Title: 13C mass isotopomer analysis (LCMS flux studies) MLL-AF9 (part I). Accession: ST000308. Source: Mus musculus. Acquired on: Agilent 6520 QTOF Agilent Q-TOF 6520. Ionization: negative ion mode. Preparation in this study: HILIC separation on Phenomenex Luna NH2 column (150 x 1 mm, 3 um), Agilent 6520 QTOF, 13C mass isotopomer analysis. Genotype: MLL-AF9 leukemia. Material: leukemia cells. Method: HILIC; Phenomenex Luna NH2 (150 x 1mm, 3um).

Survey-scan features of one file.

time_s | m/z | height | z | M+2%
135 | 698.603 | 3.1e3 | 1 | -
135 | 672.595 | 2.9e3 | - | -
135 | 749.594 | 2.8e3 | - | -
135 | 469.115 | 2.8e3 | - | -
135 | 455.060 | 2.5e3 | - | -
135 | 116.928 | 2.3e3 | - | -
135 | 639.514 | 1.8e3 | - | -
135 | 747.378 | 1.6e3 | 1 | -
135 | 739.540 | 1.6e3 | - | -
135 | 705.992 | 1.5e3 | - | -
136 | 390.829 | 4.7e3 | - | -
136 | 640.577 | 4.5e3 | - | -
136 | 388.832 | 4.3e3 | - | -
136 | 424.791 | 4.3e3 | - | -
136 | 615.518 | 4.2e3 | - | -
136 | 711.597 | 3.8e3 | - | -
136 | 392.826 | 3.6e3 | - | -
136 | 426.789 | 3.6e3 | - | -
136 | 589.171 | 3.4e3 | - | -
136 | 821.644 | 3.1e3 | - | -
136 | 121.030 | 2.3e3 | - | -
136 | 457.060 | 1.8e3 | - | -
136 | 470.120 | 1.5e3 | - | -
136 | 697.615 | 1.5e3 | - | -
137 | 695.176 | 5.2e3 | 1 | 63
137 | 649.459 | 4.6e3 | 1 | -
137 | 383.067 | 3.7e3 | - | -
137 | 575.118 | 3.4e3 | 1 | -
137 | 452.165 | 3.2e3 | - | -
137 | 385.065 | 2.8e3 | - | -
137 | 731.577 | 2.3e3 | - | -
137 | 577.124 | 2.3e3 | - | -
137 | 591.171 | 1.6e3 | - | -
137 | 553.193 | 1.4e3 | - | -
137 | 487.398 | 1.3e3 | - | -
138 | 713.187 | 5.3e3 | - | -
138 | 659.203 | 4.5e3 | - | -
138 | 593.131 | 3.9e3 | 1 | 57
138 | 724.489 | 2.9e3 | 1 | -
138 | 273.152 | 2.8e3 | - | -
138 | 653.099 | 2.3e3 | - | -
138 | 455.322 | 2.3e3 | - | -
138 | 249.158 | 2.2e3 | - | -
138 | 346.122 | 1.9e3 | - | -
138 | 311.118 | 1.9e3 | - | -
138 | 719.219 | 1.8e3 | - | -
138 | 433.139 | 1.7e3 | - | -
139 | 401.051 | 4.9e3 | - | -
139 | 211.078 | 4.7e3 | - | -
139 | 369.240 | 4.6e3 | - | -
139 | 581.075 | 3.5e3 | - | -
139 | 715.186 | 2.9e3 | 1 | -
139 | 539.142 | 2.9e3 | - | -
139 | 483.310 | 2.9e3 | 1 | -
139 | 477.360 | 2.8e3 | - | -
139 | 419.084 | 2.7e3 | - | -
139 | 93.034 | 2.6e3 | - | -
139 | 319.094 | 2.0e3 | - | -
139 | 227.200 | 1.8e3 | - | -
139 | 661.200 | 1.6e3 | - | -
139 | 247.049 | 1.6e3 | - | -
139 | 774.156 | 1.4e3 | - | -
139 | 775.153 | 1.4e3 | - | -
140 | 514.306 | 5.4e3 | - | -
140 | 536.320 | 4.9e3 | 1 | -
140 | 574.312 | 3.8e3 | - | -
140 | 844.946 | 3.5e3 | - | -
140 | 628.367 | 3.4e3 | - | -
140 | 281.248 | 3.3e3 | - | -
140 | 224.068 | 3.2e3 | - | -
140 | 515.313 | 3.0e3 | - | -
140 | 794.951 | 2.8e3 | - | -
140 | 894.942 | 2.5e3 | - | -
140 | 297.133 | 2.3e3 | - | -
140 | 253.217 | 1.9e3 | - | -
140 | 349.082 | 1.6e3 | - | -
141 | 616.287 | 5.0e3 | - | -
141 | 567.380 | 4.5e3 | - | -
141 | 1039.680 | 4.0e3 | 1 | 44
141 | 1011.653 | 3.9e3 | 1 | 55
141 | 585.376 | 3.9e3 | - | -
141 | 1081.689 | 3.0e3 | - | -
141 | 356.102 | 2.8e3 | - | -
141 | 944.942 | 2.6e3 | - | -
141 | 1037.671 | 2.4e3 | 1 | -
141 | 1079.679 | 2.4e3 | - | -
141 | 994.937 | 2.2e3 | - | -
141 | 694.956 | 2.0e3 | - | -
141 | 744.952 | 1.9e3 | - | -
141 | 592.258 | 1.5e3 | - | -
141 | 804.532 | 1.5e3 | - | -
141 | 390.825 | 1.5e3 | - | -
141 | 587.361 | 1.3e3 | - | -
142 | 618.289 | 3.9e3 | - | -
142 | 241.082 | 2.6e3 | - | -
142 | 296.083 | 2.2e3 | - | -
142 | 706.469 | 1.9e3 | - | -
142 | 164.035 | 1.5e3 | - | -
142 | 242.081 | 1.4e3 | - | -
142 | 594.962 | 1.4e3 | - | -
142 | 251.029 | 1.4e3 | - | -
142 | 544.965 | 1.4e3 | - | -
142 | 430.972 | 1.3e3 | - | -
143 | 682.425 | 4.0e3 | 1 | -
143 | 780.510 | 3.5e3 | - | -
143 | 826.535 | 1.9e3 | - | -
143 | 336.068 | 1.7e3 | - | -
143 | 632.259 | 1.7e3 | - | -
144 | 806.546 | 4.5e3 | 1 | -
144 | 586.366 | 3.4e3 | - | -
144 | 785.518 | 2.4e3 | - | -
144 | 280.064 | 2.1e3 | - | -
144 | 757.503 | 1.5e3 | - | -
144 | 634.262 | 1.3e3 | - | -
144 | 570.366 | 1.3e3 | - | -
145 | 832.558 | 2.6e3 | 1 | -
145 | 758.500 | 2.5e3 | - | -
145 | 742.441 | 2.4e3 | - | -
145 | 708.446 | 2.1e3 | - | -
145 | 734.464 | 2.0e3 | - | -
145 | 852.553 | 1.9e3 | 1 | 70
145 | 776.552 | 1.9e3 | - | -
145 | 743.537 | 1.6e3 | - | -
145 | 281.067 | 1.5e3 | - | -
145 | 380.974 | 1.3e3 | - | -
145 | 374.140 | 1.2e3 | - | -
146 | 847.647 | 5.4e3 | 1 | -
146 | 818.617 | 3.3e3 | 1 | -
146 | 497.251 | 2.6e3 | 1 | 48
146 | 539.251 | 2.5e3 | - | -
146 | 588.372 | 2.3e3 | - | -
146 | 674.485 | 1.7e3 | - | -
146 | 153.991 | 1.6e3 | - | -
146 | 790.567 | 1.6e3 | - | -
146 | 732.503 | 1.5e3 | - | -
146 | 781.532 | 1.4e3 | - | -
146 | 280.982 | 1.4e3 | - | -
146 | 730.548 | 1.4e3 | - | -
147 | 263.045 | 3.9e3 | - | -
147 | 590.364 | 2.2e3 | - | -
147 | 619.431 | 1.6e3 | - | -
148 | 727.544 | 4.6e3 | - | -
148 | 305.080 | 3.5e3 | - | -
148 | 703.540 | 2.2e3 | 1 | -
148 | 756.500 | 2.2e3 | - | -
148 | 670.425 | 1.8e3 | - | -
148 | 766.527 | 1.8e3 | 1 | -
148 | 696.438 | 1.8e3 | - | -
148 | 330.976 | 1.7e3 | - | -
148 | 856.536 | 1.2e3 | 1 | -
149 | 844.624 | 3.5e3 | - | -
149 | 849.653 | 2.8e3 | - | -
149 | 648.467 | 2.4e3 | - | -
149 | 699.492 | 2.1e3 | - | -
149 | 522.105 | 1.9e3 | - | -
149 | 821.599 | 1.6e3 | - | -
149 | 466.155 | 1.5e3 | - | -
149 | 325.181 | 1.3e3 | - | -
150 | 771.479 | 4.1e3 | - | -
150 | 742.532 | 3.2e3 | - | -
150 | 265.043 | 2.3e3 | - | -
150 | 729.558 | 2.0e3 | - | -
150 | 208.933 | 1.5e3 | - | -
151 | 772.481 | 4.1e3 | 1 | 26
151 | 675.493 | 2.9e3 | - | -
151 | 489.275 | 2.7e3 | - | -
151 | 633.488 | 2.7e3 | - | -
151 | 792.555 | 1.6e3 | 1 | -
151 | 676.505 | 1.5e3 | - | -
152 | 848.650 | 4.6e3 | - | -
152 | 794.526 | 4.5e3 | 1 | -
152 | 673.480 | 3.7e3 | - | -
152 | 820.591 | 2.5e3 | - | -
152 | 850.620 | 1.5e3 | - | -
152 | 642.423 | 1.3e3 | - | -
153 | 473.281 | 4.1e3 | - | -
153 | 798.519 | 2.5e3 | - | -
154 | 728.552 | 4.2e3 | - | -
154 | 834.573 | 3.4e3 | - | -
154 | 845.628 | 2.1e3 | - | -
154 | 419.322 | 1.8e3 | - | -
154 | 349.239 | 1.6e3 | - | -
154 | 858.553 | 1.6e3 | - | -
154 | 599.373 | 1.3e3 | - | -
155 | 684.436 | 4.3e3 | - | -
155 | 258.920 | 4.1e3 | - | -
155 | 247.040 | 3.6e3 | - | -
155 | 335.224 | 1.7e3 | - | -
156 | 321.209 | 3.7e3 | - | -
156 | 820.577 | 2.3e3 | - | -
156 | 708.477 | 1.9e3 | 1 | -
156 | 411.107 | 1.3e3 | - | -
157 | 307.193 | 4.2e3 | - | -
157 | 337.204 | 2.9e3 | - | -
157 | 686.447 | 2.4e3 | 1 | 37
157 | 381.231 | 1.8e3 | - | -
157 | 232.923 | 1.7e3 | - | -
157 | 833.542 | 1.5e3 | - | -
157 | 787.534 | 1.5e3 | - | -
157 | 230.985 | 1.4e3 | - | -
